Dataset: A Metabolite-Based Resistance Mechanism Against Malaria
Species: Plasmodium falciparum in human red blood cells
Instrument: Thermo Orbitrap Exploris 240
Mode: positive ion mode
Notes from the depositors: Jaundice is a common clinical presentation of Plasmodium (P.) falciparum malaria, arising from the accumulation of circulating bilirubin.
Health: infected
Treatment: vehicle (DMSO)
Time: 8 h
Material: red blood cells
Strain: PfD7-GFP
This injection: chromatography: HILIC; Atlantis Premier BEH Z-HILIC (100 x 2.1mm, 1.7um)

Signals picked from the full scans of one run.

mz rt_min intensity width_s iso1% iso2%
362.758 1.01 3.6e5 7 43 -
406.784 1.01 2.0e5 7 62 -
890.706 1.01 1.6e5 6 - -
264.688 1.01 1.3e5 8 - -
841.611 1.01 1.2e5 5 - -
526.360 1.01 9.2e4 8 65 -
890.646 1.01 7.1e4 6 - -
479.305 1.01 6.7e4 6 - -
261.130 1.03 5.7e5 5 - -
299.148 1.03 5.3e5 5 - -
305.156 1.03 3.9e5 4 - -
361.139 1.03 3.5e5 4 - -
841.333 1.03 2.8e5 5 - -
337.104 1.03 2.6e5 3 - -
797.105 1.03 2.6e5 4 - -
344.207 1.03 2.4e5 5 - -
198.076 1.03 2.1e5 4 - -
511.353 1.03 1.8e5 7 41 -
490.264 1.03 1.8e5 5 - -
841.388 1.03 1.7e5 6 - -
165.075 1.03 1.7e5 4 - -
330.190 1.03 1.6e5 10 31 -
797.317 1.03 1.5e5 4 - -
890.823 1.03 1.5e5 5 - -
233.186 1.03 1.1e5 4 - -
370.202 1.03 7.1e4 3 - -
277.104 1.05 5.0e5 5 - -
233.078 1.05 3.5e5 5 - -
371.290 1.05 3.5e5 5 - -
797.000 1.05 2.9e5 5 - -
256.850 1.05 2.2e5 6 45 -
841.556 1.05 1.9e5 6 - -
133.086 1.05 1.8e5 5 - -
245.185 1.05 1.7e5 4 - -
796.948 1.05 1.7e5 3 - -
74.060 1.05 1.4e5 28 - -
757.251 1.05 1.3e5 7 - -
328.213 1.05 7.0e4 9 - -
390.248 1.06 5.2e5 6 - -
151.096 1.06 2.5e5 21 - -
